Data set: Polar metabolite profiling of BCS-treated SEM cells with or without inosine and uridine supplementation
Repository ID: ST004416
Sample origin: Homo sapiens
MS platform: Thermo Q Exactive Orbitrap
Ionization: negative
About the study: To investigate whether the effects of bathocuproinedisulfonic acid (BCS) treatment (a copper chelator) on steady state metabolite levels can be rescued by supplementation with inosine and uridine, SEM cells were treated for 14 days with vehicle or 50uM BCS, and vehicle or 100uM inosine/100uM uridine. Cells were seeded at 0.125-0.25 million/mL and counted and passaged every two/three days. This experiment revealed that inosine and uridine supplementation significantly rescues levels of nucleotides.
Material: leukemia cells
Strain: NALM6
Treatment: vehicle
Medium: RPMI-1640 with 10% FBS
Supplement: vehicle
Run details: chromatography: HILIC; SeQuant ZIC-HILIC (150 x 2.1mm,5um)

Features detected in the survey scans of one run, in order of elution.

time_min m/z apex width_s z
9.76 71.014 1.2e6 12 -
9.76 83.014 9.2e5 14 -
9.76 396.970 2.9e5 23 -
9.76 242.177 2.6e5 53 -
9.76 579.963 2.1e5 22 -
9.76 158.015 1.3e5 7 -
9.76 527.069 1.1e5 16 -
9.76 261.025 9.6e4 10 -
9.76 221.031 9.2e4 7 -
9.78 361.022 1.8e6 13 1
9.78 337.041 9.3e5 17 1
9.78 309.046 6.3e5 13 -
9.78 580.956 1.5e5 19 -
9.78 153.021 1.5e5 29 -
9.78 289.037 1.4e5 7 -
9.78 201.039 1.4e5 16 -
9.78 203.021 9.9e4 10 -
9.78 189.005 9.9e4 22 -
9.78 145.019 8.7e4 7 -
9.80 332.031 1.7e6 10 -
9.80 350.041 1.6e6 13 -
9.80 318.015 1.1e6 10 -
9.80 155.000 1.1e6 10 -
9.80 360.026 4.8e5 13 -
9.80 321.027 2.7e5 17 -
9.80 308.992 2.3e5 8 -
9.80 366.998 1.7e5 12 -
9.80 483.079 1.7e5 8 -
9.80 463.053 1.7e5 12 -
9.80 273.073 1.3e5 15 -
9.80 463.073 1.3e5 19 -
9.80 287.041 1.2e5 19 -
9.80 168.031 1.2e5 8 -
9.80 359.026 1.1e5 22 -
9.80 162.050 9.8e4 8 -
9.80 107.024 9.5e4 10 -
9.80 352.982 8.8e4 9 -
9.82 376.021 1.5e6 15 -
9.82 317.032 1.3e6 13 1
9.82 274.025 9.5e5 9 -
9.82 71.014 9.4e5 7 -
9.82 396.031 8.8e5 14 -
9.82 362.005 4.6e5 10 -
9.82 159.012 3.9e5 10 -
9.82 131.036 3.2e5 16 -
9.82 203.001 3.1e5 12 -
9.82 304.036 2.8e5 12 -
9.82 387.042 1.7e5 13 -
9.82 407.064 1.6e5 28 -
9.82 236.988 1.4e5 12 -
9.82 175.088 1.2e5 13 -
9.82 381.031 1.1e5 7 -
9.82 288.975 1.0e5 8 -
9.82 233.155 8.1e4 8 -
9.84 305.032 8.3e5 14 1
9.84 133.011 3.8e5 10 -
9.84 116.008 3.7e5 13 -
9.84 315.017 3.0e5 8 -
9.84 366.040 2.4e5 15 -
9.84 238.979 2.2e5 39 -
9.84 247.027 2.0e5 10 -
9.84 465.069 2.0e5 17 -
9.84 239.078 1.9e5 13 -
9.84 187.026 1.7e5 24 -
9.84 397.080 1.3e5 9 -
9.84 466.088 1.3e5 10 -
9.84 151.995 9.8e4 10 -
9.86 161.047 9.2e5 17 -
9.86 78.959 4.6e5 26 -
9.86 316.036 3.5e5 13 -
9.86 521.059 3.3e5 23 -
9.86 277.037 3.3e5 15 -
9.86 125.026 2.8e5 21 -
9.86 359.007 2.6e5 7 -
9.86 373.022 2.3e5 13 -
9.86 451.053 1.9e5 8 -
9.86 347.002 1.7e5 7 -
9.86 425.094 1.3e5 6 -
9.86 503.054 1.1e5 7 -
9.86 421.041 8.7e4 19 -
9.86 82.030 8.1e4 9 -
9.86 150.981 7.7e4 10 -
9.88 564.963 2.3e5 12 -
9.88 295.885 2.2e5 29 -
9.88 395.063 2.0e5 16 -
9.88 319.031 2.0e5 9 -
9.88 507.043 1.7e5 8 -
9.88 579.102 1.5e5 9 -
9.88 436.080 1.0e5 19 -
9.88 417.067 1.0e5 16 -
9.88 284.268 9.5e4 9 -
9.90 365.036 1.7e6 13 -
9.90 467.085 3.8e5 16 1
9.90 185.010 2.4e5 23 -
9.90 461.057 2.4e5 13 -
9.90 381.068 2.2e5 23 -
9.90 307.030 2.0e5 17 -
9.90 281.051 1.7e5 21 -
9.90 198.005 1.5e5 30 -
9.90 215.033 1.3e5 8 -
9.90 379.965 1.1e5 6 -
9.90 143.073 1.1e5 14 -
9.92 321.047 1.2e6 15 1
9.92 350.026 7.8e5 16 1
9.92 537.053 6.3e5 9 1
9.92 174.014 4.1e5 21 -
9.92 141.021 2.3e5 40 -
9.92 481.064 2.3e5 21 -
9.92 388.021 2.0e5 10 -
9.92 297.883 2.0e5 26 -
9.92 263.041 1.8e5 14 -
9.92 509.059 1.7e5 17 -
9.92 536.057 1.2e5 7 -
9.92 144.032 9.4e4 16 -
9.94 303.036 7.6e5 27 -
9.94 389.017 7.0e5 9 1
9.94 409.032 3.1e5 7 -
9.94 427.042 2.9e5 5 -
9.94 166.055 2.5e5 44 -
9.94 157.016 2.2e5 17 -
9.94 308.981 2.0e5 31 -
9.94 175.020 2.0e5 5 -
9.94 257.031 1.9e5 8 -
9.94 188.983 1.7e5 14 -
9.94 197.997 1.1e5 6 -
9.94 156.031 9.5e4 6 -
9.96 480.982 3.3e5 13 -
9.96 289.033 1.8e5 10 -
9.96 213.041 1.4e5 14 -
9.98 323.062 1.5e6 35 1
9.98 502.951 1.4e5 12 -
9.98 362.992 1.2e5 6 -
9.98 291.008 9.4e4 12 -
9.98 123.903 8.3e4 13 -
10.00 273.025 4.3e5 22 -
10.00 207.004 3.5e5 5 -
10.00 350.975 1.6e5 20 -
10.00 326.974 1.4e5 27 -
10.00 199.026 1.2e5 15 -
10.00 156.014 1.0e5 9 -
10.02 426.030 8.1e5 10 -
10.02 459.000 5.7e5 13 -
10.02 86.025 2.4e5 30 -
10.02 242.013 1.9e5 36 -
10.02 248.973 1.3e5 31 -
10.04 228.997 1.3e6 54 -
10.04 452.992 3.0e5 16 -
10.04 247.046 3.0e5 27 -
10.04 477.069 3.0e5 15 -
10.04 249.062 2.8e5 19 -
10.04 422.967 2.0e5 7 -
10.05 157.013 9.9e5 34 -
10.05 217.036 7.8e5 16 -
10.05 261.025 5.4e5 10 -
10.05 135.021 5.3e5 6 -
10.05 310.988 3.8e5 21 -
10.05 422.797 3.0e5 23 -
10.05 290.007 3.0e5 24 -
10.05 197.010 2.1e5 8 -
10.05 200.987 1.9e5 17 -
10.07 307.048 1.2e6 33 -
10.07 332.062 3.8e5 19 -
10.07 531.084 1.9e5 12 -
10.07 207.035 1.8e5 9 -
10.07 74.000 1.6e5 8 -
10.09 135.038 1.6e6 17 -
10.09 135.072 9.4e5 21 -
10.09 207.029 3.7e5 17 -
10.09 278.056 3.6e5 15 -
10.09 649.009 2.3e5 10 -
10.09 178.993 2.3e5 20 -
10.09 86.001 2.1e5 22 -
10.09 101.003 2.1e5 30 -
10.09 93.034 1.5e5 16 -
10.11 647.006 1.5e6 14 -
10.11 72.993 1.1e6 13 -
10.11 155.000 9.0e5 17 -
10.11 457.996 6.4e5 23 -
10.11 71.014 5.9e5 8 -
10.11 453.994 1.5e5 9 -
10.11 199.991 1.4e5 17 -
10.13 438.982 1.8e6 15 1
10.13 99.009 1.7e6 23 -
10.13 534.969 1.2e6 12 1
10.13 279.052 1.2e6 52 -
10.13 195.052 5.1e5 15 -
10.13 105.758 5.0e5 36 -
10.13 713.505 2.4e5 17 -
10.13 139.024 2.3e5 15 -
10.15 423.046 1.3e6 20 -
10.15 88.986 3.5e5 42 -
10.15 422.050 3.4e5 15 -
10.15 437.005 2.6e5 22 -
10.15 81.778 1.4e5 12 -
10.15 322.980 1.3e5 12 -
10.17 423.253 4.6e5 38 -
10.17 648.008 4.0e5 10 -
10.17 228.984 4.0e5 22 -
10.17 368.486 2.0e5 13 -
10.19 207.006 6.7e5 20 -
10.19 282.020 5.6e5 15 -
10.19 422.984 5.2e5 38 -
10.19 135.016 4.8e5 9 -
10.19 424.055 4.7e5 29 -
10.19 545.968 4.1e5 19 -
10.19 89.006 3.4e5 16 -
10.19 423.247 2.9e5 8 -
10.19 308.980 2.6e5 21 -
10.19 207.094 2.1e5 23 -
10.19 530.958 1.9e5 14 -
10.19 105.509 1.5e5 27 -
10.19 744.085 1.5e5 8 -
10.19 519.190 1.4e5 16 -
10.21 71.014 6.3e5 14 -
10.21 281.463 2.7e5 9 -
10.21 81.778 1.7e5 15 -
10.21 174.042 1.5e5 13 -
10.21 260.860 1.2e5 6 -
10.21 407.083 1.2e5 8 -
10.23 134.990 1.4e6 14 -
10.23 422.790 5.3e5 21 -
10.23 306.051 3.7e5 30 -
10.23 218.024 2.3e5 34 -
10.23 139.995 1.5e5 13 -
10.25 367.486 9.1e5 15 2
10.25 392.903 6.4e5 20 -
10.25 516.973 2.9e5 10 -
10.25 757.967 2.7e5 13 -
10.25 289.115 2.6e5 12 -
10.25 396.972 2.3e5 17 -
10.25 243.015 1.5e5 20 -
10.25 331.494 1.2e5 12 -
10.25 393.981 1.1e5 9 -
10.27 311.062 4.2e5 19 -
10.27 409.031 1.9e5 16 -
10.27 965.989 1.5e5 15 -
10.27 153.020 1.5e5 23 -
10.29 264.474 9.1e5 17 -
10.29 134.049 8.8e5 31 -
10.29 379.067 6.1e5 17 -
10.29 78.959 5.1e5 23 -
10.29 402.995 3.7e5 19 -
10.29 84.009 1.9e5 38 -
10.29 139.005 1.6e5 21 -
10.29 362.052 1.6e5 20 -
10.29 319.044 1.6e5 7 -
10.29 368.008 1.5e5 16 -
10.31 87.009 1.6e6 5 -
10.31 117.017 1.6e5 31 -
10.31 379.007 1.3e5 34 -
10.31 114.021 1.3e5 24 -
10.33 483.043 3.8e5 29 -
10.33 587.979 3.0e5 19 -
10.33 146.047 2.9e5 5 -
10.33 350.976 2.8e5 9 -
10.33 190.037 2.1e5 27 -
10.33 96.009 1.3e5 34 -
10.33 115.078 9.4e4 13 -
10.34 189.022 3.5e5 22 -
10.34 140.037 2.4e5 29 -
10.34 76.012 9.9e4 7 -
10.36 309.046 1.4e6 16 1
10.36 188.983 2.3e5 28 -
10.36 562.907 1.5e5 5 -
10.36 345.027 1.1e5 20 -
10.36 129.057 1.0e5 12 -
10.38 117.021 1.5e6 34 -
10.38 76.970 4.7e5 108 -
10.38 132.032 4.3e5 15 -
10.38 281.051 1.8e5 21 -
10.38 112.005 1.7e5 102 -
10.38 212.998 1.4e5 74 -
10.40 175.037 3.6e5 12 -
10.40 245.030 1.7e5 27 -
10.40 281.463 1.4e5 7 -
10.40 247.046 1.3e5 34 -
10.42 101.005 2.4e5 45 -
10.42 207.007 2.1e5 9 -
10.42 74.025 2.1e5 33 -
10.42 205.036 1.5e5 13 -
10.42 227.202 1.5e5 33 -
10.42 259.046 1.1e5 12 -
10.42 208.987 1.1e5 26 -
10.42 257.030 7.6e4 20 -
10.44 127.005 1.8e6 18 -
10.44 259.022 7.0e5 15 -
10.44 422.797 2.2e5 15 -
10.44 178.993 2.0e5 42 -
10.44 197.003 1.7e5 36 -
10.44 297.153 1.3e5 45 -
10.46 71.014 3.5e5 14 -
10.46 170.011 2.1e5 17 -
10.46 185.010 1.9e5 8 -
10.46 221.031 1.7e5 13 -
10.46 326.188 1.6e5 13 -
10.46 241.012 1.5e5 10 -
10.46 312.172 1.1e5 19 -
10.46 713.505 1.0e5 20 -
10.46 244.971 8.6e4 23 -
10.48 76.970 4.5e5 41 -
10.48 372.003 2.7e5 20 -
10.48 357.970 2.1e5 11 -
10.48 365.043 2.0e5 22 -
10.48 461.057 1.8e5 15 -
10.48 175.017 1.6e5 11 -
10.48 580.026 1.4e5 11 -
10.48 291.008 1.0e5 41 -
10.48 299.041 1.0e5 16 -
10.50 341.073 1.2e6 15 -
10.50 135.026 9.6e5 23 -
10.50 539.069 3.3e5 12 -
10.50 426.030 3.1e5 23 -
10.50 453.993 1.2e5 27 -
10.50 213.988 1.1e5 20 -
10.50 146.019 1.1e5 8 -
10.50 193.009 1.0e5 83 -
10.50 93.035 9.9e4 15 -
10.52 465.088 1.6e5 20 -
10.52 212.975 1.1e5 8 -
10.52 373.101 1.0e5 7 -
10.52 129.094 9.8e4 11 -
10.54 362.994 1.8e5 35 -
10.54 458.902 1.4e5 19 -
10.54 340.204 9.2e4 9 -
10.54 365.975 8.4e4 23 -
10.56 87.009 9.3e5 11 -
10.56 134.988 4.8e5 6 -
10.56 468.066 3.7e5 14 -
10.56 263.041 2.5e5 18 -
10.56 342.076 2.2e5 16 -
10.56 261.061 1.3e5 16 -
10.56 135.051 1.0e5 11 -
10.58 390.036 1.0e6 5 -
10.58 602.987 5.6e5 13 1
10.58 352.041 3.8e5 20 -
10.58 379.088 3.4e5 43 -
10.58 72.993 3.4e5 20 -
10.58 557.081 2.8e5 13 -
10.58 467.047 2.8e5 17 -
10.58 422.784 2.3e5 8 -
10.58 229.987 2.3e5 8 -
10.58 259.977 2.1e5 9 -
10.58 115.041 1.4e5 32 -
10.58 149.010 1.4e5 9 -
10.58 161.047 1.3e5 22 -
10.58 143.073 1.3e5 33 -
10.58 151.982 1.3e5 20 -
10.58 406.044 1.2e5 30 -
10.58 136.005 1.1e5 23 -
10.58 135.015 1.1e5 22 -
10.58 90.028 5.8e4 19 -
10.60 451.073 2.5e5 22 -
10.60 400.994 1.6e5 15 -
10.60 154.976 1.5e5 12 -
10.60 174.042 1.2e5 14 -
10.60 87.020 1.0e5 27 -
10.60 157.088 7.9e4 12 -
10.60 219.032 6.7e4 7 -
10.62 295.885 2.5e5 22 -
10.62 368.977 1.5e5 13 -
10.62 180.031 6.5e4 16 -
10.64 184.987 1.3e6 20 -
10.64 263.021 3.4e5 15 -
10.64 367.974 1.8e5 36 -
10.64 114.057 1.4e5 76 -
10.64 558.113 8.7e4 19 -
10.64 262.025 8.7e4 11 -
10.66 291.016 2.6e5 14 -
10.66 149.010 2.5e5 9 -
10.66 423.261 1.6e5 12 -
10.66 197.997 1.1e5 9 -
10.66 123.903 7.0e4 20 -
10.66 519.190 6.1e4 9 -
10.68 235.046 6.8e5 16 -
10.68 155.000 6.6e5 62 -
10.68 246.990 1.7e5 8 -
10.68 555.065 1.3e5 20 -
10.68 435.077 1.1e5 18 -
10.68 146.019 1.0e5 54 -
10.68 382.965 9.2e4 12 -
10.68 201.041 7.8e4 22 -
10.69 319.011 2.3e5 12 -
10.69 136.037 1.8e5 16 -
10.69 368.966 1.3e5 31 -
10.69 440.086 9.3e4 18 -
10.69 174.014 9.3e4 14 -
10.69 500.999 8.3e4 15 -
10.69 130.089 7.8e4 15 -
10.69 168.031 7.7e4 16 -
10.71 75.009 1.4e6 5 -
10.71 491.047 1.3e5 13 -
10.71 213.041 1.1e5 20 -
10.71 265.020 8.7e4 12 -
10.71 233.155 6.7e4 20 -
10.73 135.027 6.1e5 11 -
10.73 134.990 4.4e5 14 -
10.73 275.041 3.4e5 23 -
10.73 422.791 1.9e5 11 -
10.73 667.024 1.9e5 30 -
10.73 509.059 1.5e5 33 -
